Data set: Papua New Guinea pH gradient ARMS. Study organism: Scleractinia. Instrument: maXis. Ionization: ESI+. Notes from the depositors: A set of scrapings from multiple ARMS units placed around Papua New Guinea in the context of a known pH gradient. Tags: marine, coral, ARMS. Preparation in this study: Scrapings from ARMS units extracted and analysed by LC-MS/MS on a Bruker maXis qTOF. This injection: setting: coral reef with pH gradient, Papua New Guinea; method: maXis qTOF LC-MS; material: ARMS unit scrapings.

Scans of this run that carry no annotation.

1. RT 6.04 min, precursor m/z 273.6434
[
104.1083, 994
111.1345, 338
112.9922, 597
121.0167, 323
123.1152, 328
125.0002, 696
132.0232, 333
158.0354, 368
180.9527, 398
181.0267, 616
184.0713, 999
210.9717, 343
240.0318, 537
240.1007, 383
]

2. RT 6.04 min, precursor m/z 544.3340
[
104.1076, 205
121.1021, 46
124.9996, 131
184.0730, 999
185.0722, 79
240.0380, 50
305.2500, 47
337.2821, 47
361.2687, 70
483.2519, 126
485.2007, 71
526.3350, 144
542.3135, 52
544.3407, 88
]

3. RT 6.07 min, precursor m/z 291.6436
[
104.1070, 430
125.0027, 294
149.0372, 253
154.9425, 310
158.0397, 288
162.9428, 240
167.0190, 240
167.0488, 297
184.0731, 999
192.9584, 354
210.9632, 610
222.0244, 256
228.9787, 278
240.0985, 256
]

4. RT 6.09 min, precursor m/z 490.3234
[
104.1081, 297
132.1035, 148
136.9274, 140
176.9932, 167
210.9280, 140
281.1756, 164
306.8842, 143
333.0512, 140
351.1754, 162
361.2455, 167
417.1915, 140
431.2567, 999
432.2602, 178
433.2554, 233
]

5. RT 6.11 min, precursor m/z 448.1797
[
153.0636, 60
162.9514, 50
218.9820, 97
225.1198, 50
235.1122, 49
254.0035, 52
261.1164, 58
329.1809, 56
340.0920, 59
392.1208, 49
401.2415, 63
430.1887, 85
431.1721, 60
448.1828, 999
]

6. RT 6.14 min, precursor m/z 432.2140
[
148.0045, 999
148.9886, 67
150.0016, 109
204.9412, 89
219.1425, 70
222.0244, 72
268.2649, 75
284.0690, 74
304.9024, 75
310.9160, 81
313.1378, 87
345.2771, 89
371.2462, 58
429.3020, 70
]

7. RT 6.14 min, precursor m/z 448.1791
[
146.9816, 822
165.9651, 793
168.0303, 866
184.9844, 808
198.9148, 779
222.9892, 822
250.9828, 999
291.1976, 866
307.1480, 852
358.0931, 866
366.2000, 940
371.0123, 911
431.1702, 837
433.1989, 881
]

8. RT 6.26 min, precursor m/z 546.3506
[
146.9765, 322
184.0719, 999
185.0747, 194
199.0739, 110
220.9334, 112
282.8916, 108
301.1732, 120
339.2857, 388
341.2857, 124
350.9120, 114
469.2765, 118
485.2579, 238
486.2704, 234
546.3499, 186
]

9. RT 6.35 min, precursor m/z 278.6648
[
104.1088, 999
112.9917, 300
162.9464, 384
180.9552, 197
184.0718, 617
192.9568, 446
210.9662, 464
222.0203, 272
226.0156, 338
228.9781, 269
244.0202, 310
254.9918, 188
258.0423, 150
261.1579, 336
]

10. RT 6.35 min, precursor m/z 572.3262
[
86.1000, 45
104.1078, 236
184.0720, 107
401.2495, 51
423.2186, 119
424.2204, 38
445.2693, 999
446.2748, 269
447.2719, 58
486.2119, 38
502.2678, 41
504.3413, 643
505.3497, 189
549.8235, 40
]

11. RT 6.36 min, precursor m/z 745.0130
[
104.1319, 90
226.9530, 94
277.1510, 84
281.1779, 84
445.2738, 94
501.3332, 91
504.3422, 999
505.3528, 161
506.3466, 204
676.7462, 99
742.0002, 162
742.0603, 196
742.4910, 107
743.0192, 90
]

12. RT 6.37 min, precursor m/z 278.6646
[
104.1068, 861
105.1109, 239
112.9900, 999
113.0727, 268
118.9212, 470
162.9473, 315
166.0632, 250
180.9592, 217
184.0745, 449
197.0046, 228
199.0042, 224
210.9691, 565
212.9465, 438
226.0124, 246
]

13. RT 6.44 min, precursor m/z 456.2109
[
127.9325, 33
145.0219, 28
151.1219, 38
194.9436, 23
200.0309, 28
306.1063, 33
318.0718, 25
335.1934, 25
343.1801, 28
358.0992, 28
414.1842, 24
436.1785, 23
454.1992, 43
456.2173, 999
]

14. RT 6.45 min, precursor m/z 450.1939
[
120.0009, 353
125.0007, 341
128.9588, 347
154.0226, 353
174.9496, 358
180.9814, 482
201.0934, 500
258.9721, 358
309.1676, 358
318.0708, 652
332.1941, 370
404.1723, 370
407.1666, 394
432.1872, 999
]

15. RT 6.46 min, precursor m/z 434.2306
[
109.1003, 43
130.9814, 65
131.0872, 40
133.1024, 41
148.0040, 999
149.0023, 104
160.1180, 43
173.1325, 59
240.0625, 39
321.2687, 41
330.2754, 52
351.1205, 61
432.2299, 41
434.2267, 113
]

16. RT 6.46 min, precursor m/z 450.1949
[
181.0213, 52
184.0786, 61
207.1351, 53
254.0091, 63
255.0124, 63
272.0231, 66
312.0502, 55
313.1840, 53
329.1823, 60
370.0965, 53
404.1637, 64
432.1884, 54
434.1850, 63
450.1995, 999
]

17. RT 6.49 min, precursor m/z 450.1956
[
148.0007, 135
160.0194, 168
186.1360, 127
203.1161, 149
251.9509, 149
255.0245, 137
256.9190, 122
331.1852, 132
369.1199, 127
384.1866, 122
387.2549, 127
398.9065, 183
432.1811, 211
450.2006, 999
]

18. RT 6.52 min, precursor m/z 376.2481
[
108.0135, 178
111.0816, 178
126.0203, 999
137.0943, 159
149.1313, 344
159.9941, 159
164.1542, 185
170.9262, 185
179.1406, 143
184.0726, 143
231.0938, 226
234.2235, 150
247.1313, 150
297.2352, 143
]

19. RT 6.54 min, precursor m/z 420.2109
[
99.0415, 166
129.0309, 164
146.9807, 999
155.1111, 144
164.9871, 127
203.0438, 138
214.9846, 133
221.0567, 200
247.0681, 147
303.1949, 147
321.1412, 635
321.1974, 155
322.1415, 189
420.2143, 457
]

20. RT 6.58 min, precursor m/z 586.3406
[
104.1083, 999
105.1093, 303
125.0028, 115
184.0716, 467
219.2094, 119
349.8431, 121
435.2127, 117
437.2495, 164
441.0990, 111
459.2780, 394
460.2882, 123
518.3571, 380
519.3678, 336
584.2370, 285
]

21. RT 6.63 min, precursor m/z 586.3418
[
104.1074, 428
105.1107, 120
262.9156, 116
320.2482, 110
343.1379, 112
344.9023, 141
355.1377, 126
437.2395, 280
459.2838, 999
460.2945, 341
461.2868, 118
518.3627, 525
519.3665, 122
569.3307, 116
]

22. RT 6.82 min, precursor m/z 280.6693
[
104.1072, 301
124.0541, 158
131.0025, 342
149.0218, 999
150.0247, 129
162.9427, 152
167.0379, 141
180.9511, 126
184.0727, 241
195.0622, 172
198.9758, 126
240.0247, 146
252.2257, 218
264.1627, 138
]

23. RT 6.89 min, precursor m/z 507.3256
[
98.9840, 130
104.1077, 999
105.1069, 90
124.9975, 184
155.1034, 93
166.0571, 124
184.0734, 562
237.1142, 107
240.1006, 87
288.1013, 99
390.8551, 87
404.8036, 141
489.3062, 116
507.3305, 331
]

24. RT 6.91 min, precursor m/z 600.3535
[
104.1095, 385
262.9245, 236
334.8912, 128
384.9259, 114
397.2445, 122
473.3021, 999
474.2995, 230
474.3385, 143
474.3786, 120
475.3345, 114
532.3784, 833
532.5424, 116
533.3850, 199
533.4751, 134
]

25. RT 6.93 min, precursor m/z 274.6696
[
91.0536, 313
104.1072, 999
112.9916, 953
121.0188, 326
136.9317, 593
139.0383, 275
162.9488, 517
166.0658, 347
184.0720, 669
185.0748, 288
192.9558, 428
210.9687, 775
211.9764, 284
212.9404, 300
]

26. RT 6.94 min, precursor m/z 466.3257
[
104.1067, 223
108.9653, 147
110.0963, 137
173.0801, 228
205.1207, 171
252.2645, 154
294.3126, 999
294.3610, 142
295.3154, 142
312.3327, 240
313.9377, 159
314.3327, 171
392.2892, 296
401.2353, 223
]

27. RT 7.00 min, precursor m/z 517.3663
[
163.1487, 142
192.1519, 115
213.0218, 112
226.9483, 136
236.1515, 352
265.1049, 112
319.1666, 115
345.1909, 127
405.1475, 140
430.2697, 123
514.4030, 174
515.2849, 106
515.3211, 134
517.3699, 999
]

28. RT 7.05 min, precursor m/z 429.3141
[
149.0859, 73
158.0348, 70
158.9629, 74
179.1734, 72
222.0038, 87
226.9446, 44
264.9375, 44
288.9167, 49
296.0506, 57
308.9996, 62
311.2867, 93
358.8885, 51
385.2968, 54
429.3201, 999
]

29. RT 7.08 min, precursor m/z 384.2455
[
117.0670, 758
139.0497, 810
185.0899, 655
194.0800, 758
214.9233, 586
216.9207, 672
223.9232, 672
226.2552, 861
282.3540, 810
297.0646, 999
300.1426, 740
323.1871, 740
325.3373, 586
349.2265, 413
]

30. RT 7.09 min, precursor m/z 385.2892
[
71.9795, 120
113.0622, 104
123.0434, 115
158.0694, 165
165.0482, 137
169.0816, 97
181.0827, 80
249.1130, 139
255.1170, 42
270.9243, 115
277.1343, 85
303.9122, 122
383.2112, 82
385.2939, 999
]

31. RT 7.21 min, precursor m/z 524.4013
[
104.1067, 999
105.1130, 190
177.0905, 174
184.0734, 334
224.0988, 298
226.9381, 157
246.1473, 226
321.1828, 288
365.2041, 167
379.2529, 170
380.8942, 200
420.2035, 157
509.3398, 144
524.4055, 720
]

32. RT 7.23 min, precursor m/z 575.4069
[
146.9789, 969
158.9589, 911
169.0505, 896
244.9994, 734
265.1765, 926
288.9192, 999
304.9017, 881
371.1725, 823
423.3708, 926
438.8663, 955
441.7813, 793
444.2318, 749
512.1729, 926
516.3160, 940
]

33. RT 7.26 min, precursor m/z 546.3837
[
105.1117, 157
174.9439, 134
176.9873, 205
309.1494, 131
324.8958, 126
379.2918, 126
407.2340, 183
448.2725, 157
459.2950, 157
486.3042, 146
487.3188, 999
488.3192, 422
517.2168, 185
542.7856, 160
]

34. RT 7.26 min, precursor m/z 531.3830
[
105.1049, 151
158.9643, 159
159.9693, 156
194.9321, 162
236.1561, 167
292.9352, 240
311.0806, 143
324.9066, 162
352.9218, 189
381.2594, 172
389.0750, 154
473.2991, 245
529.3173, 186
531.3863, 999
]

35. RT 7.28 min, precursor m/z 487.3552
[
107.9684, 114
193.0474, 94
200.9546, 164
254.9458, 83
266.9073, 94
282.9063, 83
286.1930, 104
288.8928, 90
297.2329, 77
301.1297, 108
343.1613, 114
382.0298, 79
408.8708, 81
487.3595, 999
]

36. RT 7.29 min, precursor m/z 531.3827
[
226.9444, 157
239.0677, 206
251.1027, 157
263.1587, 184
286.1559, 172
345.0109, 145
380.8093, 157
389.1540, 169
419.0259, 178
450.2473, 175
464.2094, 154
473.3024, 267
474.3018, 163
531.3853, 999
]

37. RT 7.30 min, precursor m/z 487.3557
[
108.0966, 130
130.9893, 117
208.1359, 119
244.9001, 100
248.9123, 105
252.8875, 102
284.9081, 100
301.1399, 107
313.2856, 113
316.9102, 113
341.2393, 111
395.1245, 107
400.8257, 123
487.3598, 999
]

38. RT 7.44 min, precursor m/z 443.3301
[
158.9688, 140
168.0969, 148
189.0144, 134
220.9338, 131
233.1163, 111
255.1231, 151
260.8899, 106
303.1387, 128
314.1202, 166
322.9038, 160
345.0875, 154
369.2997, 151
375.1899, 131
443.3333, 999
]

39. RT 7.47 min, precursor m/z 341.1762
[
133.1006, 157
137.0266, 288
165.0305, 247
183.0299, 247
184.0373, 252
191.0359, 166
193.0515, 204
193.0744, 154
205.0545, 220
209.0825, 211
223.0611, 234
229.0830, 229
263.0911, 411
341.1790, 999
]

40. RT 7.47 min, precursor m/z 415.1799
[
101.1096, 110
131.0844, 149
169.0138, 115
169.1251, 132
245.0361, 101
284.1113, 120
309.1169, 96
326.2053, 98
341.1790, 132
347.1960, 999
348.1996, 411
349.2029, 106
357.2332, 173
359.2711, 113
]

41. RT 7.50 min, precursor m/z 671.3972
[
119.0845, 63
131.0848, 60
230.0939, 63
246.1972, 63
279.1458, 60
315.2362, 64
327.2063, 60
341.1745, 81
347.1956, 999
348.2028, 182
348.2450, 63
356.9146, 67
501.3091, 57
649.4282, 121
]

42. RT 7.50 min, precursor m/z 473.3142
[
107.0891, 98
119.0910, 100
175.1466, 154
181.1202, 96
193.1328, 93
201.1324, 96
221.1501, 95
280.1742, 103
294.9372, 95
329.1532, 89
341.1767, 999
359.1974, 146
412.1604, 93
471.1335, 106
]

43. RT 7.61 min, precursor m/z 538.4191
[
53.0554, 141
104.1068, 999
105.1050, 179
166.0651, 160
181.0241, 145
184.0712, 455
185.0806, 126
200.9570, 226
310.9230, 138
356.8814, 153
378.8249, 184
472.1760, 138
520.4205, 145
536.3696, 126
]

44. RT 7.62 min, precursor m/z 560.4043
[
104.1053, 149
135.0057, 184
146.9864, 209
220.9337, 174
288.9285, 177
291.1602, 143
297.2363, 112
306.2557, 131
371.1656, 152
375.8890, 112
501.3334, 999
502.3250, 405
503.2592, 125
560.4034, 218
]

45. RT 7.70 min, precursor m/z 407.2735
[
110.9768, 127
135.0191, 107
137.0548, 154
141.0277, 127
158.9613, 115
226.9557, 139
257.1807, 169
295.1530, 144
296.1659, 144
331.2323, 130
351.2183, 110
391.1852, 117
405.2918, 166
407.2765, 999
]

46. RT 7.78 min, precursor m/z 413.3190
[
136.1084, 193
162.0932, 230
167.0351, 256
177.9762, 216
217.0642, 221
287.0956, 184
322.3145, 198
323.1904, 211
324.8957, 189
367.1903, 468
367.2340, 198
368.2034, 239
385.2020, 198
413.3247, 999
]

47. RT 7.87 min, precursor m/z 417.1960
[
150.1273, 72
324.1496, 83
328.2112, 74
340.3605, 74
343.1899, 72
345.2281, 72
349.2108, 999
349.2668, 107
350.2077, 240
350.3313, 81
351.2139, 81
361.2324, 72
376.2779, 85
415.2771, 66
]

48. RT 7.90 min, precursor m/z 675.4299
[
158.9641, 129
200.9464, 225
228.9514, 124
256.1227, 121
265.9617, 124
349.2161, 999
350.2106, 212
358.1644, 215
361.1990, 187
373.2080, 134
559.1403, 149
653.4535, 154
672.9545, 154
673.4011, 190
]

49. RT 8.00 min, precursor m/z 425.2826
[
146.9839, 101
153.0876, 117
189.0130, 142
223.9470, 126
230.8766, 128
257.0982, 117
266.1532, 103
315.0810, 130
339.1542, 115
349.2301, 126
371.1615, 103
393.2228, 133
423.3099, 110
425.2887, 999
]

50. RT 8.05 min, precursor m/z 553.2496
[
158.9667, 392
194.9351, 378
213.9588, 349
226.9534, 606
255.1619, 421
262.9207, 999
281.1349, 364
301.1297, 364
311.2213, 364
325.2048, 500
326.2177, 442
333.1848, 435
339.9907, 428
378.9163, 385
]

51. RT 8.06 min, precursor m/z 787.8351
[
158.9586, 163
226.9526, 999
263.1263, 160
291.1534, 205
334.2791, 192
362.9296, 195
379.9126, 170
391.2454, 166
446.9130, 166
584.1442, 173
639.2691, 173
676.8661, 150
733.5472, 144
761.7890, 141
]

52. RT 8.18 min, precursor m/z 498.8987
[
158.9632, 208
226.9509, 999
235.1294, 169
253.1372, 195
255.1710, 163
294.9344, 339
362.9210, 277
363.2245, 644
393.2430, 169
438.2079, 182
450.8631, 189
463.2356, 247
496.8341, 312
497.3333, 185
]

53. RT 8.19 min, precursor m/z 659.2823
[
158.9616, 171
279.1261, 161
301.1364, 110
310.9122, 133
320.8870, 110
322.8937, 117
404.9041, 145
411.8942, 122
426.8758, 143
437.1925, 105
476.8099, 120
488.8752, 135
612.8333, 168
659.2865, 999
]

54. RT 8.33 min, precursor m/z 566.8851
[
146.0108, 181
158.9620, 396
226.9484, 999
227.9494, 279
301.2021, 149
405.2849, 115
431.1714, 105
434.8738, 190
507.2404, 144
509.3347, 227
525.3326, 115
527.3508, 257
528.3327, 125
551.2670, 110
]

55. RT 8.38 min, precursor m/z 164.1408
[
106.9037, 99
119.0692, 107
120.0797, 259
121.0974, 135
122.0827, 71
122.0981, 107
133.0929, 180
134.0937, 211
135.1035, 999
136.1068, 147
147.0923, 142
148.1141, 224
149.1194, 97
150.1176, 86
]

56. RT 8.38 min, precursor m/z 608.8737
[
62.9299, 176
200.9514, 999
226.9462, 200
235.0927, 135
242.9167, 263
268.9622, 152
325.1681, 138
327.2307, 304
336.9270, 245
339.1427, 218
378.9038, 180
547.2733, 162
563.3308, 138
566.3391, 173
]

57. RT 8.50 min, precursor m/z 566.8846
[
158.9614, 372
161.0152, 177
207.1373, 124
211.0887, 145
220.9307, 121
226.9493, 999
227.9484, 132
236.9238, 111
343.1896, 105
362.9400, 116
384.8733, 116
531.3922, 105
564.3716, 134
565.3360, 137
]

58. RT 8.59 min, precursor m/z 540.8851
[
90.9740, 193
129.9891, 137
158.9653, 219
162.9384, 127
200.9505, 999
201.9510, 157
250.1733, 189
271.1183, 160
327.1999, 124
329.2299, 157
385.2459, 173
387.0253, 104
499.0493, 124
538.5986, 131
]

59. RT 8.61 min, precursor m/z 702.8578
[
158.9627, 130
193.1470, 110
217.0850, 143
226.9517, 999
227.9499, 152
257.0570, 114
262.9230, 121
296.9517, 103
336.9266, 114
348.8736, 110
362.9310, 539
430.8906, 101
663.8094, 117
699.9875, 106
]

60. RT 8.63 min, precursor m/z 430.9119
[
90.9758, 125
147.0419, 122
153.0089, 176
156.9980, 128
158.9645, 999
159.9695, 209
160.9678, 130
176.9716, 160
198.1183, 176
250.9197, 141
251.1025, 125
263.1521, 119
341.2357, 125
363.1801, 155
]

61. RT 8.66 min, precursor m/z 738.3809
[
184.0766, 181
208.9432, 135
226.9519, 306
326.8967, 165
330.9078, 319
352.8878, 156
367.1689, 153
377.2206, 144
398.8894, 165
466.8793, 196
548.2319, 227
598.8668, 181
655.2318, 181
738.3902, 999
]

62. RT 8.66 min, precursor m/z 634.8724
[
158.9654, 300
226.9495, 999
227.9566, 116
228.9511, 110
245.0960, 95
292.1996, 75
294.8665, 85
299.9146, 112
353.2505, 81
362.9132, 79
386.9733, 89
411.8936, 73
430.9185, 71
436.8924, 112
]

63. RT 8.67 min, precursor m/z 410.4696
[
151.0774, 129
186.2285, 101
189.0911, 106
198.9677, 104
226.9469, 97
240.0837, 81
242.2844, 110
244.9184, 145
270.3087, 81
272.2098, 81
334.2421, 104
344.2195, 140
371.1610, 131
410.4708, 999
]

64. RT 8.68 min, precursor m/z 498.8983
[
158.9657, 194
173.0822, 121
217.0491, 97
226.9500, 999
227.9491, 101
268.1336, 103
292.9142, 106
301.1425, 132
321.2357, 101
365.0512, 99
385.2170, 125
429.3454, 108
430.2862, 106
497.2838, 97
]

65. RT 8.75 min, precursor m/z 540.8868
[
90.9720, 155
158.9617, 219
197.9812, 152
200.9240, 260
200.9514, 999
226.9512, 346
227.0583, 149
242.9359, 130
265.9749, 162
279.1097, 143
282.3074, 171
321.1298, 159
378.9590, 212
403.2162, 171
]

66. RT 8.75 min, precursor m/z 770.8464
[
158.9592, 149
184.0727, 146
226.9522, 999
294.9431, 223
336.9188, 146
343.1908, 132
362.9295, 451
375.9354, 162
406.3635, 226
430.9130, 374
465.2434, 160
498.8845, 149
689.2349, 138
768.6084, 190
]

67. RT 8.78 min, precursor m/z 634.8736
[
90.9925, 81
104.1052, 83
159.9614, 80
184.0781, 99
200.9458, 90
226.9506, 999
265.9610, 90
304.8978, 80
362.8642, 107
362.9403, 87
381.3013, 78
413.2513, 85
429.2876, 99
569.3166, 81
]

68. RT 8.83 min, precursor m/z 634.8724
[
158.9653, 208
200.9464, 141
220.9373, 105
226.9524, 999
228.9545, 97
292.9252, 126
294.9445, 105
343.9174, 93
364.9991, 105
367.2267, 116
422.1848, 90
449.4070, 88
533.3868, 118
617.4635, 116
]

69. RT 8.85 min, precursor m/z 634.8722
[
225.0856, 90
226.9509, 999
244.9182, 102
280.1205, 98
362.9300, 583
363.9266, 94
404.9273, 90
430.9115, 248
430.9883, 117
498.8907, 94
499.9014, 139
566.9199, 115
575.3875, 102
588.2767, 90
]

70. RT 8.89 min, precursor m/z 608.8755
[
135.0564, 113
200.9515, 999
201.9514, 158
203.1074, 118
226.9460, 177
242.9230, 130
265.9739, 132
310.9261, 139
336.9293, 179
358.3601, 153
385.1827, 127
401.9419, 120
606.3911, 125
606.4237, 118
]

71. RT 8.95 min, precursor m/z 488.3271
[
140.9550, 832
158.9672, 742
200.9463, 651
216.9220, 999
217.1058, 651
226.9484, 575
307.1692, 651
336.9301, 545
353.9253, 621
360.2320, 500
374.3399, 606
378.2197, 651
434.8993, 909
455.2488, 469
]

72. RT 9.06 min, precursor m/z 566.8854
[
90.9808, 142
122.9214, 91
158.8552, 120
158.9612, 261
173.0737, 102
200.9620, 106
226.8708, 102
226.9483, 999
227.9557, 317
247.8850, 117
362.9235, 104
363.9403, 93
413.2943, 135
528.4445, 111
]

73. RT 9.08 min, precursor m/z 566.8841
[
131.0822, 68
133.0972, 68
158.9640, 177
165.0938, 66
170.9964, 64
220.1828, 66
226.9488, 999
228.9516, 72
279.1916, 63
288.9287, 74
362.9132, 110
436.8706, 63
466.3452, 77
500.3503, 69
]

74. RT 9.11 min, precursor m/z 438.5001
[
158.9617, 39
218.9215, 37
233.1078, 46
238.8953, 43
270.3156, 35
301.2090, 26
313.2116, 52
349.1857, 26
355.1352, 31
371.1617, 31
371.9405, 20
373.2043, 31
420.2121, 36
438.5038, 999
]

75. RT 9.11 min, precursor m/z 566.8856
[
90.9796, 57
158.9632, 245
226.9527, 999
227.2232, 79
228.9394, 74
228.9631, 117
281.9329, 71
294.9384, 89
295.0512, 79
298.9061, 70
323.1801, 65
366.9103, 56
435.1976, 83
533.3640, 63
]

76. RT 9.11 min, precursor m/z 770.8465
[
158.9608, 243
200.9549, 162
202.0765, 132
216.9266, 140
226.9490, 999
294.8666, 162
294.9289, 224
294.9554, 135
295.9361, 165
362.9259, 861
363.9323, 186
430.9178, 351
438.4920, 135
440.5072, 162
]

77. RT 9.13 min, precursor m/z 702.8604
[
158.9632, 151
226.9512, 999
263.1649, 94
294.9343, 156
325.2081, 98
360.3284, 196
361.3300, 490
362.3271, 200
362.3367, 94
362.9259, 545
363.9313, 119
430.9160, 400
439.5093, 111
520.8034, 106
]

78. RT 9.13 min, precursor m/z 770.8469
[
158.9653, 187
184.0707, 109
226.9514, 999
362.8500, 150
362.9271, 522
363.9389, 107
430.9175, 294
432.3746, 114
435.2513, 107
437.2008, 112
438.5210, 114
459.2014, 104
498.8940, 164
498.9330, 116
]

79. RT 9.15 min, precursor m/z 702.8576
[
158.9622, 316
226.9520, 999
227.9526, 183
294.9394, 214
360.3258, 225
361.3258, 846
362.3295, 512
362.9287, 340
363.3305, 124
431.9146, 232
433.0735, 124
434.8936, 126
565.8986, 113
566.8902, 198
]

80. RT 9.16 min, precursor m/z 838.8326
[
90.9756, 152
158.9588, 264
226.9497, 789
294.9383, 218
362.9262, 637
363.9312, 296
384.8776, 166
430.9124, 999
490.3806, 146
498.9017, 548
566.8911, 138
566.9359, 144
598.8861, 158
835.5819, 149
]

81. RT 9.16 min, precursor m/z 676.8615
[
200.9482, 120
212.1988, 57
237.2182, 50
303.2995, 75
321.3121, 311
336.9267, 192
338.3415, 999
339.3448, 362
340.3448, 93
362.9298, 100
404.9132, 174
472.9025, 79
540.8810, 60
583.8879, 51
]

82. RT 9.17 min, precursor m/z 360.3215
[
90.9777, 520
104.9724, 386
115.9758, 403
158.9669, 999
230.0550, 420
291.1567, 411
334.2500, 311
]

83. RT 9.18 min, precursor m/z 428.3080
[
109.0983, 115
158.9633, 999
161.1547, 38
162.9382, 102
178.9974, 121
226.9537, 94
268.2713, 82
311.2915, 94
360.3185, 82
363.1764, 109
]

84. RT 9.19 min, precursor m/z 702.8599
[
158.9634, 136
226.9513, 999
227.9537, 127
283.2578, 81
294.9342, 93
360.3272, 119
362.9266, 364
363.2849, 93
364.8699, 104
369.1745, 87
393.2984, 87
394.2943, 93
439.5262, 87
464.8313, 98
]

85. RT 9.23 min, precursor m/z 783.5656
[
184.0731, 99
226.9529, 179
239.9607, 94
243.9510, 97
310.9298, 99
362.9220, 83
393.2982, 999
394.2974, 449
395.3063, 93
397.3071, 83
413.2670, 754
414.2755, 292
425.3393, 83
514.8796, 86
]

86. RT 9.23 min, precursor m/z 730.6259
[
123.9414, 106
135.0032, 93
138.0658, 122
158.9697, 91
226.9489, 175
320.9084, 87
378.9276, 83
389.8542, 91
393.2991, 999
394.3002, 261
395.3152, 80
420.8934, 116
489.8966, 104
582.8985, 85
]

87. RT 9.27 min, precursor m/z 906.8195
[
158.9563, 149
226.9517, 999
362.9223, 337
363.9344, 179
430.9164, 423
431.9169, 283
432.9326, 143
459.9301, 158
498.9030, 388
500.9066, 167
567.8870, 158
634.8671, 146
702.8951, 158
770.8442, 164
]

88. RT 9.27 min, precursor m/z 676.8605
[
158.9631, 255
200.9503, 999
203.0674, 167
226.9497, 293
228.9510, 208
242.9280, 170
265.9568, 183
268.9360, 195
336.9261, 454
337.9342, 246
375.9421, 158
404.9139, 300
413.2679, 173
425.8969, 161
]

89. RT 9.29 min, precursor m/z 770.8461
[
158.9650, 302
175.9535, 206
184.0734, 171
226.9509, 999
265.9624, 240
277.1709, 134
294.9420, 174
362.9272, 677
378.9041, 134
423.0968, 181
430.9126, 652
434.9147, 179
505.8512, 144
634.8878, 141
]

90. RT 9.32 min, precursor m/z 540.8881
[
158.9634, 284
174.9594, 87
198.9647, 110
200.9511, 999
226.9532, 134
227.9462, 87
245.1831, 66
268.9425, 77
269.8735, 68
283.1432, 66
284.2896, 69
309.1664, 69
492.5466, 77
538.5865, 69
]

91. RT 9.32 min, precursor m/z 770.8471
[
137.0548, 110
158.9635, 110
184.0717, 150
226.9508, 999
281.9289, 123
294.9385, 184
362.9290, 455
363.9474, 99
379.2408, 102
418.4016, 106
430.9135, 518
431.8979, 99
489.9089, 104
634.8018, 99
]
